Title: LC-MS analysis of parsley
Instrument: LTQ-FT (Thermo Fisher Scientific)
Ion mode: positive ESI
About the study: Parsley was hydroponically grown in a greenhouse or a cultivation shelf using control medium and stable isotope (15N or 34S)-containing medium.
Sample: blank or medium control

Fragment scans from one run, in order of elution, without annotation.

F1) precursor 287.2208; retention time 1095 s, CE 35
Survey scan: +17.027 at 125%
mz	rel. int.
98.8791	7.4
105.9569	4.8
110.8685	8.3
120.9941	10.7
125.1587	9.6
160.8725	12.4
163.1608	13.8
164.8660	4.7
174.9043	23.1
184.8412	4.3
187.0837	6.4
189.2054	8.9
199.0829	13.1
213.1954	11.0
214.8516	3.7
223.0310	19.6
225.0185	41.0
229.0862	6.2
231.1526	12.2
231.9618	6.4
242.1419	4.0
243.2624	7.5
245.9351	19.4
259.2596	23.4
261.1191	6.9
269.1335	100.0
270.0499	29.9
271.0558	18.3

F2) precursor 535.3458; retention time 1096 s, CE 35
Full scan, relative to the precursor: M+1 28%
mz	rel. int.
267.0816	17.0
281.0471	57.6
283.0712	4.1
298.9214	4.5
518.7976	31.5
519.4036	100.0

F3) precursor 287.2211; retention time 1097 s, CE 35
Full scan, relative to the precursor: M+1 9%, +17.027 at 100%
mz	rel. int.
89.0603	4.8
98.8625	4.7
100.9217	6.7
111.1087	30.4
143.0397	5.6
147.0103	10.7
149.1971	11.3
154.0568	9.3
163.0918	37.0
174.9330	74.5
176.8456	8.7
186.9861	10.2
189.1736	4.8
199.1503	32.1
222.8433	35.9
224.9192	63.9
226.9539	16.1
229.2273	8.7
231.1405	17.0
241.2735	9.7
242.8319	7.0
245.9792	16.7
255.1558	12.1
259.1622	10.2
269.2005	100.0
270.0443	29.9
271.0317	9.0
273.1280	5.0

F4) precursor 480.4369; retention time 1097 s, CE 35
mz	rel. int.
356.1143	59.3
389.6534	27.3
420.2221	100.0
424.8308	30.3
434.2789	27.2
462.3394	66.1
463.1695	77.1
464.2191	44.9

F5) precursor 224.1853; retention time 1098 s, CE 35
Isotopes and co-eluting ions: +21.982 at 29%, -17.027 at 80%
mz	rel. int.
178.0313	10.1
182.8478	85.6
200.8466	9.4
205.9493	10.8
207.1059	100.0
207.9682	40.8

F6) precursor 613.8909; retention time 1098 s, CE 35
mz	rel. int.
357.0696	27.6
557.3945	100.0
560.1370	38.7
568.2750	38.6
595.7025	56.6

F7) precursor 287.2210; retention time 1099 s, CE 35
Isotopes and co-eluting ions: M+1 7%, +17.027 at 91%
mz	rel. int.
110.9872	7.3
124.9968	11.6
130.8812	8.9
147.1798	11.4
153.8144	8.2
156.1000	6.0
157.1508	12.6
160.8830	12.1
170.0772	6.4
174.9534	31.9
186.8497	4.9
188.9943	26.5
193.1173	5.3
194.9841	8.7
199.0062	32.8
202.9963	17.4
217.1459	11.0
222.9969	31.8
224.9628	100.0
227.0185	18.0
242.9152	7.4
245.7221	45.4
252.1094	10.3
259.2521	16.9
269.0331	96.9
270.1287	18.3
271.0673	61.5
271.9015	18.7

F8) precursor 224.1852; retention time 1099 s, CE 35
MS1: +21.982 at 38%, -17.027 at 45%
mz	rel. int.
177.9793	5.1
182.9560	88.6
200.8061	5.5
204.0450	3.7
206.0260	6.3
207.0496	100.0
208.1284	45.0
210.0499	3.4

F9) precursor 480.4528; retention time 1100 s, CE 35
mz	rel. int.
306.1266	61.1
334.1497	25.7
345.1294	23.6
366.9802	100.0
434.2967	37.8
438.8935	33.4
461.1182	59.3
462.1265	75.6
464.9190	15.6

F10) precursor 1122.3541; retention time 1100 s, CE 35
mz	rel. int.
646.3273	9.9
778.5555	6.1
878.2891	52.8
879.0061	22.8
969.9978	6.7
990.0007	100.0
990.6921	10.2
1075.5854	15.0

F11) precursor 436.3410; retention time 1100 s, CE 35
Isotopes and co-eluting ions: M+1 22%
mz	rel. int.
173.1043	4.6
271.3280	3.5
392.2091	100.0
397.3132	5.8
401.9906	3.6
418.8415	17.3
419.8244	4.3

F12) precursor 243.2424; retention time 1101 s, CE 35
mz	rel. int.
149.1979	5.4
152.9471	5.7
170.9980	9.0
178.9970	3.3
182.9402	5.2
198.0511	100.0
200.9793	25.0
201.9889	9.2
207.1687	6.3
225.0371	63.0
227.1717	5.4

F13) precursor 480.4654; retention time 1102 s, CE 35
mz	rel. int.
138.1527	15.9
187.1103	18.8
348.7954	28.1
361.2001	11.2
366.9570	16.0
381.9007	31.1
393.2294	10.2
419.9241	14.6
434.1361	52.5
434.9526	20.8
435.8611	16.6
438.8930	26.6
439.8761	23.6
446.9210	14.1
451.7069	48.3
460.8510	9.3
461.9599	100.0
462.9442	15.0

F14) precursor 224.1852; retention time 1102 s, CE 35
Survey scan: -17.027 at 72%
mz	rel. int.
177.9947	6.2
182.8975	75.7
200.9048	5.4
205.8951	5.9
207.0574	100.0
208.1036	41.5
210.0051	3.4

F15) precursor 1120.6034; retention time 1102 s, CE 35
mz	rel. int.
877.7460	100.0
990.0825	25.0

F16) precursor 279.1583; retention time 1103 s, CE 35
mz	rel. int.
148.9804	24.7
166.9303	6.5
204.8702	100.0
221.1374	3.2
222.8682	4.3
243.2102	4.0
260.9924	10.3

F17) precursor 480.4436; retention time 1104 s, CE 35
mz	rel. int.
156.9740	14.2
166.7910	11.1
297.8423	15.9
401.0552	7.3
435.0958	15.9
438.8691	15.5
440.0655	13.0
462.2311	100.0
463.1461	36.0

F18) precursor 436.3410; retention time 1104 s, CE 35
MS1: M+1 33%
mz	rel. int.
260.7492	5.9
286.0244	3.1
377.7584	3.4
391.3946	40.7
392.0079	100.0
395.6851	9.2
401.9783	4.9
420.1943	4.7
428.3387	6.3

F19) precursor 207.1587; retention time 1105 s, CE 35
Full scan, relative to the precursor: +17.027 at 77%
mz	rel. int.
88.9730	24.7
132.9951	55.7
145.0465	32.5
150.9658	100.0
189.1415	11.6
190.9450	3.1

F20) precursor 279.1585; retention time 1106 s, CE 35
mz	rel. int.
149.0083	31.1
166.9717	11.3
204.7956	100.0
221.2320	4.1
238.0692	12.3
243.2458	3.2
261.1255	12.1

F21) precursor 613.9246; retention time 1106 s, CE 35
mz	rel. int.
298.9875	25.8
525.6175	100.0
567.5912	21.4
595.4829	28.1
596.1130	70.4

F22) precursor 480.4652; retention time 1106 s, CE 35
mz	rel. int.
197.8927	15.1
242.9910	24.6
329.2018	61.8
373.2257	21.4
391.2932	100.0
405.0261	23.0
408.0714	40.9
409.0396	21.4
435.3876	85.2
436.9792	76.5
462.2429	25.9
463.2532	99.4

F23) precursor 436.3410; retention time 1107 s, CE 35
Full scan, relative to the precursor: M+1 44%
mz	rel. int.
148.9755	3.2
390.8825	10.4
392.0461	100.0

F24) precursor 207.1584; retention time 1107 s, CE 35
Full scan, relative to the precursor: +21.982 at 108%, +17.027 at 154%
mz	rel. int.
88.9898	21.9
132.9592	48.3
145.0221	36.5
151.0603	100.0
189.1290	10.2
191.0576	5.8

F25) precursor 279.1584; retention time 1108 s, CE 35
mz	rel. int.
148.9996	25.9
166.9728	5.3
204.7723	100.0
233.0012	4.6
237.8800	8.5
261.0585	8.4

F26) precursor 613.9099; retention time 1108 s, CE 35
mz	rel. int.
357.8060	100.0
596.0980	61.3

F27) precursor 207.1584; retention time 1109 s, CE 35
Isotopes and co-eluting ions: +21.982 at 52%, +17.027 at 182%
mz	rel. int.
88.9908	21.0
107.0591	4.3
133.0352	53.0
145.1003	43.9
151.0409	100.0
189.1762	9.6
191.0383	5.7

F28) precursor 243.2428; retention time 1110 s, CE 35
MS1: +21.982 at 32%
mz	rel. int.
135.1002	5.6
141.9671	4.0
153.0008	3.7
164.8641	3.2
187.0382	7.0
197.1684	8.3
198.2258	100.0
200.8962	9.1
201.8603	9.1
215.0459	4.5
225.0986	53.7

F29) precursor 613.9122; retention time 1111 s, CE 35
mz	rel. int.
356.0568	85.2
477.0321	54.4
551.7802	100.0
560.9534	70.9

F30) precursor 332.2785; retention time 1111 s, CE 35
mz	rel. int.
98.9676	7.5
115.0027	4.3
192.9346	6.1
218.0601	7.4
223.2020	7.7
243.9700	4.0
246.9359	4.9
250.2299	4.3
251.7338	14.9
255.2553	3.7
256.2026	8.5
268.8053	16.1
271.8048	15.2
273.1187	18.4
276.1732	3.7
285.8707	21.4
287.2208	24.0
313.9408	100.0
315.2035	31.7

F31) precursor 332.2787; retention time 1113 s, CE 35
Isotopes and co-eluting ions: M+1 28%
mz	rel. int.
96.9598	13.2
177.1499	6.6
223.1834	20.2
229.0622	9.1
239.9284	27.1
241.1238	5.7
256.2154	40.0
269.3302	9.1
273.0267	13.7
286.9869	18.3
288.7163	36.1
290.7121	71.5
292.1540	18.7
305.2378	6.1
313.8923	100.0
317.0277	36.2

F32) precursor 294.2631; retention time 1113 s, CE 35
mz	rel. int.
249.0617	100.0
252.8555	3.5

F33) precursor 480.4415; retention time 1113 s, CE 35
mz	rel. int.
397.9635	29.3
399.8675	40.6
421.3652	100.0
422.0529	47.7
434.1487	22.0
436.7771	20.8
439.8767	25.0
452.8957	17.6
457.4565	20.1
462.1155	14.7
465.1177	22.3
470.9789	78.9

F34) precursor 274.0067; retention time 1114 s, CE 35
mz	rel. int.
80.9478	7.3
133.0211	16.1
134.9589	8.9
147.1485	20.6
148.9957	54.7
163.0566	100.0
164.1172	9.8
173.0266	10.4
176.1692	17.8
177.2300	24.4
178.0246	12.9
183.1070	19.8
185.1568	7.9
188.7790	46.5
203.1607	9.1
211.0964	7.3
215.0477	17.4
216.9472	53.0
228.2369	20.5
230.0426	17.4
231.0600	51.7
241.9011	7.3
243.2796	32.3
246.3074	20.5
246.9216	16.1
254.9554	91.0
256.1575	54.7
256.9099	16.3

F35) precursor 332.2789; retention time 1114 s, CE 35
mz	rel. int.
98.9733	7.2
181.0532	4.9
253.0385	14.3
254.3077	7.9
255.9958	4.7
268.7980	36.5
272.7645	20.1
286.2181	6.2
286.8495	14.0
287.9111	14.2
290.9206	65.5
292.0093	6.8
297.0837	10.4
304.7744	7.2
313.9143	100.0
314.8126	4.6
318.8286	11.1

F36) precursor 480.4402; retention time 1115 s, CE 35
mz	rel. int.
390.6945	37.5
392.1094	19.5
408.9471	17.9
419.0652	29.6
421.0844	76.9
436.8553	13.3
438.9023	100.0
439.8506	40.4
441.5411	13.3
444.2477	71.0
447.1787	23.5
452.8161	92.5
453.8041	17.9
462.0030	55.1
463.3171	14.7

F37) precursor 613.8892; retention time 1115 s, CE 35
mz	rel. int.
252.1560	15.4
297.2255	39.3
298.3207	30.7
356.8841	19.3
556.3730	40.2
586.4020	26.8
588.7149	57.8
592.8170	28.1
595.7672	56.2
596.9755	100.0

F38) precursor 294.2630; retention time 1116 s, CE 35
mz	rel. int.
249.0901	100.0
252.9529	3.0
276.0491	5.1

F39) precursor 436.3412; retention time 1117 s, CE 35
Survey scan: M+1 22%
mz	rel. int.
391.1365	100.0

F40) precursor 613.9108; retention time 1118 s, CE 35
mz	rel. int.
357.0611	43.2
516.1269	66.1
570.8326	50.8
572.7442	92.6
597.4641	100.0

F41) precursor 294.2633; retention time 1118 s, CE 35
mz	rel. int.
249.0281	100.0
276.0264	3.8

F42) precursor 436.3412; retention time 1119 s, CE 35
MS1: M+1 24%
mz	rel. int.
149.0160	3.8
391.0089	100.0

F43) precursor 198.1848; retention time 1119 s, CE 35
mz	rel. int.
66.9073	17.3
68.9722	52.8
70.9697	12.2
72.0317	22.3
78.9397	17.9
80.9769	47.0
82.9596	87.3
84.9846	7.6
85.9902	18.3
92.9639	45.5
95.0088	47.4
96.0714	7.1
96.9176	100.0
99.9627	26.7
107.1001	56.4
110.0669	7.4
110.9554	42.5
114.0297	31.2
121.0515	56.0
124.0261	9.0
124.9731	30.9
128.1105	23.6
135.0342	11.8
139.0966	10.2
156.2008	16.9
163.1659	9.9
180.0689	13.8
181.1431	7.8

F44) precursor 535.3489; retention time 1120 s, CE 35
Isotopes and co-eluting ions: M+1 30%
mz	rel. int.
267.0786	10.2
281.0796	43.7
519.2913	100.0

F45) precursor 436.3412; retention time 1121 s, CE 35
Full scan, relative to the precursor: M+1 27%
mz	rel. int.
390.4134	13.7
391.0920	100.0

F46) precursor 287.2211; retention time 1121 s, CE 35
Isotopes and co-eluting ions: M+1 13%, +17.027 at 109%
mz	rel. int.
110.9902	8.6
113.0238	4.4
118.9146	6.6
122.8866	4.3
131.8838	3.4
141.0634	4.6
162.9843	9.1
174.8880	41.5
177.0781	6.1
187.0755	25.3
189.0392	10.9
199.1340	35.7
203.2020	7.5
215.1842	11.4
217.1792	3.9
222.8312	18.8
224.9549	28.4
231.1671	15.5
234.2355	3.8
246.2432	4.3
256.9677	4.8
259.3182	7.7
264.0049	3.1
269.1888	100.0
270.7589	22.4
272.0810	4.6
273.7827	5.7

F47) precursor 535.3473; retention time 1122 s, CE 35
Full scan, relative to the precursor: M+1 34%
mz	rel. int.
267.1556	14.6
281.0293	45.4
298.6860	3.9
516.8246	3.1
519.3148	100.0

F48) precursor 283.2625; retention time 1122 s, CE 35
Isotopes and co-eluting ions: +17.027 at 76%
mz	rel. int.
80.9886	3.9
92.9517	5.1
94.9814	13.7
96.9622	5.0
107.0193	7.0
109.0273	15.0
110.9897	3.0
121.0080	10.3
123.0233	4.1
135.0430	15.6
148.8932	11.9
155.0797	3.5
163.1741	5.8
165.0016	4.9
169.1161	3.1
171.0440	3.1
177.1239	5.0
185.1492	3.9
205.1359	3.1
213.0570	5.3
227.1867	3.1
242.1268	3.6
265.2586	100.0
267.0015	20.6

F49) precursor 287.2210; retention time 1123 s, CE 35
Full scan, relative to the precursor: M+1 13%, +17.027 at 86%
mz	rel. int.
110.9094	30.5
125.1486	26.1
149.0206	14.6
150.9914	19.9
160.9793	10.9
163.1305	7.9
174.8940	52.4
179.0834	7.7
185.1129	19.2
187.1888	8.2
188.9287	12.8
189.9859	5.4
191.1639	9.7
198.9862	31.7
217.1033	5.9
217.9706	9.1
223.1331	30.2
224.9922	72.0
228.2493	7.6
229.0848	9.7
231.2407	41.6
241.2103	7.6
244.9308	35.4
246.0031	12.1
246.9390	5.9
269.3304	100.0
270.0920	31.8
271.0654	30.2

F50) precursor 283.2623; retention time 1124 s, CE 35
mz	rel. int.
95.0305	14.0
97.0455	6.8
107.1244	3.5
109.0312	12.2
111.0229	4.9
120.9393	7.8
123.1549	9.4
135.0857	18.4
137.0373	4.8
149.0799	16.8
151.0974	3.4
163.0802	4.6
165.0441	6.6
167.1252	3.8
177.2073	7.9
207.2143	3.1
213.1946	9.0
223.0539	4.1
225.0929	3.2
237.1182	5.3
241.0323	8.6
265.2444	100.0
267.0966	11.2

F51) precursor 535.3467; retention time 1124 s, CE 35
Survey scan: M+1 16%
mz	rel. int.
267.0851	12.2
281.0718	39.7
519.3063	100.0
